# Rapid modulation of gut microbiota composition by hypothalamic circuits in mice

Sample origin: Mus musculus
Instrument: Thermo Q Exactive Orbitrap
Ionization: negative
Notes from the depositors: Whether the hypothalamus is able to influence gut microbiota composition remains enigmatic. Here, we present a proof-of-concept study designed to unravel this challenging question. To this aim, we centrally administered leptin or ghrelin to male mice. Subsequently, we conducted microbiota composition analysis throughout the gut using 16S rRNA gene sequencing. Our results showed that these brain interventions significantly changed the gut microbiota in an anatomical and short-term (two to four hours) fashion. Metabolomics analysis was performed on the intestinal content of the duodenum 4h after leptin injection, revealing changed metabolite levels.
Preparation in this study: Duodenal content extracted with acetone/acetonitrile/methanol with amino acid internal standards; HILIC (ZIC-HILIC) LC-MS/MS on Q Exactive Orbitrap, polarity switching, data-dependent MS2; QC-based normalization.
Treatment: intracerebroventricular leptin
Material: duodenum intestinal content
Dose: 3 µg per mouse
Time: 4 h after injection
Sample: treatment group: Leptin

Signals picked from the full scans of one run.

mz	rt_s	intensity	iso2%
387.189	596	2.2e5	-
163.041	596	1.6e5	-
112.989	596	1.4e5	-
502.251	596	1.0e5	-
427.142	596	9.0e4	-
499.289	596	6.0e4	-
546.277	596	5.7e4	-
118.017	596	3.5e4	-
531.277	599	8.4e5	-
386.205	599	4.1e5	-
392.179	599	2.1e5	-
430.231	599	1.9e5	-
486.257	599	1.6e5	-
239.078	599	9.7e4	-
68.996	602	4.3e5	-
458.225	602	9.9e4	-
302.118	602	9.3e4	-
259.130	605	7.5e5	-
190.929	605	2.5e5	-
471.257	605	2.4e5	-
390.870	605	1.7e5	-
460.241	605	1.5e5	-
189.859	605	8.6e4	-
114.021	605	6.6e4	-
496.217	605	6.3e4	-
408.881	605	5.1e4	-
140.987	608	8.8e5	-
245.984	608	7.3e5	-
351.144	608	6.9e5	-
378.163	608	5.7e5	-
278.114	608	4.8e5	-
71.014	608	4.3e5	-
249.091	608	3.4e5	-
133.020	608	3.3e5	-
360.178	608	1.7e5	-
157.932	608	1.2e5	-
229.005	608	1.1e5	-
229.006	608	9.2e4	-
325.041	608	7.7e4	-
300.157	608	7.3e4	-
397.168	608	6.7e4	-
121.006	608	5.1e4	-
185.948	608	5.1e4	-
227.937	608	4.3e4	-
91.027	611	3.5e5	-
400.220	611	3.2e5	-
267.952	611	2.5e5	-
354.144	611	2.5e5	-
395.171	611	2.3e5	-
403.220	611	2.3e5	-
273.020	611	2.2e5	-
385.209	611	2.1e5	-
492.213	611	1.8e5	-
415.220	611	1.7e5	-
317.010	611	1.4e5	-
472.241	611	1.3e5	-
435.190	611	1.2e5	-
422.190	611	1.2e5	-
431.215	611	1.1e5	-
161.010	611	1.0e5	-
365.169	611	8.3e4	-
129.938	611	7.8e4	-
238.021	611	7.5e4	-
442.231	611	7.2e4	-
559.273	611	7.0e4	-
142.945	611	6.6e4	-
255.010	611	5.9e4	-
327.094	611	5.7e4	-
317.052	611	5.2e4	-
453.286	611	4.5e4	-
244.130	615	7.3e5	-
318.167	615	6.1e5	-
345.178	615	3.6e5	-
405.145	615	3.4e5	-
233.930	615	3.2e5	-
249.942	615	2.4e5	-
320.129	615	2.0e5	-
515.284	615	1.5e5	-
416.215	615	1.4e5	-
184.993	615	1.2e5	-
307.126	615	1.0e5	-
383.124	615	9.0e4	-
120.071	615	8.1e4	-
356.106	615	7.8e4	-
175.943	615	7.0e4	-
109.042	615	5.7e4	-
173.083	615	5.0e4	-
170.083	615	4.5e4	-
107.995	615	4.0e4	-
245.114	618	7.2e5	-
337.044	618	7.0e5	-
114.057	618	6.6e5	-
229.937	618	5.5e5	-
287.052	618	4.4e5	-
154.016	618	3.8e5	-
129.021	618	3.2e5	-
248.922	618	2.6e5	-
116.037	618	2.6e5	-
172.099	618	2.1e5	-
186.935	618	2.0e5	-
203.937	618	1.8e5	-
125.000	618	1.7e5	-
103.005	618	1.7e5	-
197.067	618	1.4e5	-
145.052	618	1.3e5	-
302.073	618	1.2e5	-
182.981	618	1.2e5	-
188.943	618	1.1e5	-
371.194	618	1.1e5	-
137.106	618	1.1e5	-
144.031	618	1.0e5	-
348.124	618	8.7e4	-
122.087	618	7.8e4	-
156.068	618	7.8e4	-
331.141	618	7.4e4	-
283.264	618	5.9e4	-
255.019	618	5.6e4	-
150.036	618	5.5e4	-
82.947	618	4.1e4	-
165.057	618	4.0e4	-
98.950	621	4.9e5	-
332.125	621	4.0e5	-
316.151	621	3.9e5	-
131.036	621	2.3e5	-
389.204	621	2.1e5	-
375.189	621	2.0e5	-
222.027	621	1.9e5	-
99.010	621	1.9e5	-
100.947	621	1.9e5	-
160.063	621	1.7e5	-
190.055	621	1.7e5	-
165.076	621	1.6e5	-
425.181	621	1.6e5	-
73.030	621	1.5e5	-
236.005	621	1.4e5	-
96.961	621	1.3e5	-
178.052	621	1.2e5	-
187.098	621	1.1e5	-
150.041	621	1.1e5	-
452.199	621	1.0e5	-
146.967	621	7.6e4	-
131.047	621	7.6e4	-
172.026	621	7.4e4	-
88.005	621	6.6e4	-
194.050	621	6.2e4	-
122.010	621	6.1e4	-
159.067	621	5.9e4	-
176.094	621	5.7e4	-
156.003	621	5.4e4	-
80.965	621	5.0e4	-
162.024	621	5.0e4	-
206.083	621	4.9e4	-
194.026	621	4.6e4	-
100.005	621	4.6e4	-
74.025	621	4.1e4	-
188.076	621	4.0e4	-
190.019	624	8.2e5	-
444.210	624	6.3e5	-
236.971	624	4.6e5	-
112.042	624	4.5e5	-
90.981	624	3.8e5	-
124.956	624	2.1e5	-
112.989	624	1.8e5	-
381.164	624	1.1e5	-
192.067	624	9.8e4	-
253.014	624	9.1e4	-
205.036	624	8.9e4	-
446.225	624	7.5e4	-
116.930	624	7.0e4	-
113.001	624	6.9e4	-
192.015	624	5.1e4	-
156.006	624	3.6e4	-
146.047	627	4.6e5	-
82.955	627	3.2e5	-
218.104	627	1.1e5	-
84.952	627	9.1e4	-
124.021	627	7.1e4	-
126.021	627	6.9e4	-
140.037	627	4.2e4	-
141.032	627	4.1e4	-
201.089	627	3.9e4	-
313.098	627	3.7e4	-
185.057	627	3.7e4	-
434.022	630	3.6e5	-
351.152	630	2.1e5	-
217.066	630	1.4e5	-
428.215	630	1.2e5	-
125.037	630	8.3e4	-
417.199	630	6.1e4	-
138.032	630	4.4e4	-
184.074	630	4.0e4	-
325.239	630	4.0e4	-
273.942	630	3.9e4	-
146.083	634	5.3e5	-
205.066	634	4.1e5	-
68.996	634	3.4e5	-
149.048	634	2.0e5	-
315.168	634	1.9e5	-
346.162	634	1.8e5	-
329.183	634	1.6e5	-
373.173	634	1.4e5	-
387.188	634	1.3e5	-
91.013	634	1.2e5	-
337.137	634	1.1e5	-
308.125	634	1.0e5	-
176.040	634	6.8e4	-
147.046	634	2.5e4	-
301.152	637	7.3e5	-
230.115	637	6.5e5	-
258.146	637	5.9e5	-
277.086	637	5.2e5	-
274.140	637	5.1e5	-
154.059	637	2.7e5	-
280.115	637	1.9e5	-
182.997	637	1.2e5	-
290.115	637	9.2e4	-
173.058	637	9.0e4	-
144.925	637	8.6e4	-
90.985	637	7.1e4	-
266.090	637	7.0e4	-
132.014	637	6.7e4	-
204.067	637	4.8e4	-
157.038	637	4.5e4	-
132.031	637	4.3e4	-
403.306	637	3.8e4	-
244.130	640	6.1e5	-
174.909	640	5.8e5	-
513.267	640	3.9e5	-
176.906	640	1.5e5	-
231.099	640	1.4e5	-
180.017	640	1.4e5	-
104.036	640	6.4e4	-
349.152	640	5.9e4	-
187.073	640	4.9e4	-
281.248	640	4.6e4	-
151.027	643	8.1e5	-
203.104	643	5.4e5	-
188.057	643	8.7e4	-
213.125	643	7.5e4	-
201.125	646	3.4e5	-
185.094	646	2.3e5	-
128.922	646	1.3e5	-
145.951	646	1.0e5	-
92.011	646	9.4e4	-
229.156	646	9.3e4	-
317.125	646	8.6e4	-
231.135	646	8.5e4	-
227.141	646	7.8e4	-
91.021	646	6.1e4	-
243.171	646	6.0e4	-
90.986	646	5.7e4	-
248.078	646	4.5e4	-
226.072	646	3.6e4	-
128.965	649	5.9e5	-
118.932	649	4.4e5	-
120.929	649	1.3e5	-
136.036	649	9.5e4	-
280.908	649	6.5e4	-
382.841	653	7.8e5	-
548.765	653	6.7e5	-
466.803	653	4.1e5	-
91.028	653	3.3e5	-
632.729	653	2.3e5	-
550.763	653	2.3e5	-
172.987	653	1.6e5	-
196.948	653	1.0e5	-
90.996	656	1.1e5	-
194.068	656	6.1e4	-
199.073	656	4.3e4	-
80.975	659	8.3e5	-
125.006	659	7.3e5	-
191.996	659	4.3e5	-
127.007	659	1.9e5	-
91.991	659	8.4e4	-
289.068	659	6.5e4	-
144.047	659	5.0e4	-
163.026	662	4.9e5	-
207.052	662	1.7e5	-
137.037	662	8.7e4	-
453.305	662	7.9e4	-
430.231	665	8.3e5	-
130.052	665	7.8e5	-
558.290	665	5.7e5	-
68.996	665	3.0e5	-
446.225	665	1.6e5	-
98.950	665	1.6e5	-
146.940	665	6.8e4	-
202.013	669	8.4e5	-
126.937	669	7.3e5	-
155.000	669	6.2e5	-
192.034	669	5.7e5	-
128.934	669	5.4e5	-
258.146	669	5.0e5	-
140.987	669	4.8e5	-
375.189	669	4.5e5	-
190.019	669	3.6e5	-
187.943	669	3.4e5	-
332.147	669	3.3e5	-
171.079	669	3.3e5	-
177.035	669	3.3e5	-
165.042	669	2.9e5	-
232.931	669	2.7e5	-
301.152	669	2.6e5	-
302.047	669	2.5e5	-
430.195	669	2.5e5	-
122.059	669	2.3e5	-
292.097	669	2.3e5	-
164.057	669	2.2e5	-
306.113	669	2.2e5	-
82.955	669	2.2e5	-
373.173	669	2.2e5	-
686.144	669	2.0e5	-
432.211	669	2.0e5	-
218.964	669	1.9e5	-
160.045	669	1.9e5	-
189.089	669	1.8e5	-
172.959	669	1.8e5	-
112.042	669	1.6e5	-
359.194	669	1.6e5	-
77.029	669	1.6e5	-
203.937	669	1.6e5	-
315.167	669	1.6e5	-
460.240	669	1.5e5	-
372.189	669	1.5e5	-
402.200	669	1.5e5	-
83.026	669	1.5e5	-
229.938	669	1.5e5	-
359.157	669	1.4e5	-
294.029	669	1.4e5	-
286.141	669	1.3e5	-
365.147	669	1.2e5	-
514.283	669	1.1e5	-
130.931	669	9.0e4	-
103.005	669	8.7e4	-
403.184	669	8.6e4	-
211.109	669	7.1e4	-
84.010	669	6.9e4	-
188.943	669	6.4e4	-
248.078	669	6.0e4	-
159.067	669	5.4e4	-
137.026	669	5.3e4	-
115.005	672	8.4e5	-
196.029	672	7.1e5	-
302.136	672	6.3e5	-
320.092	672	4.7e5	-
118.049	672	3.8e5	-
416.215	672	3.6e5	-
260.125	672	3.4e5	-
256.050	672	2.8e5	-
414.200	672	2.7e5	-
71.014	672	2.3e5	-
215.140	672	2.2e5	-
433.194	672	1.8e5	-
228.999	672	1.6e5	-
72.993	672	1.1e5	-
287.136	672	1.1e5	-
75.028	672	6.9e4	-
144.031	672	5.4e4	-
117.057	672	5.2e4	-
99.010	672	4.9e4	-
185.057	672	4.5e4	-
239.078	672	3.3e4	-
214.024	675	3.1e5	-
273.020	675	2.3e5	-
469.241	675	1.7e5	-
137.106	675	5.4e4	-
210.071	675	5.0e4	-
132.014	675	4.5e4	-
90.912	675	4.2e4	-
89.044	678	6.5e5	-
283.113	678	4.0e5	-
151.062	678	1.3e5	-
174.100	678	7.9e4	-
94.012	678	6.7e4	-
141.032	678	4.8e4	-
78.959	681	7.5e5	-
156.992	681	4.2e5	-
242.055	681	3.5e5	-
230.115	681	2.3e5	-
158.083	681	2.3e5	-
318.131	681	6.1e4	-
428.215	681	5.8e4	-
210.078	681	4.9e4	-
124.956	681	3.5e4	-
221.061	684	6.0e5	-
146.046	684	5.0e5	-
178.974	684	2.4e5	-
361.173	684	2.3e5	-
146.967	684	2.1e5	-
388.184	684	1.4e5	-
387.189	684	9.3e4	-
92.011	684	8.5e4	-
88.005	684	5.4e4	-
173.982	684	4.2e4	-
389.168	688	5.3e5	-
90.994	688	1.2e5	-
308.098	688	1.1e5	-
134.866	688	8.6e4	-
254.981	688	8.0e4	-
245.984	691	5.9e5	-
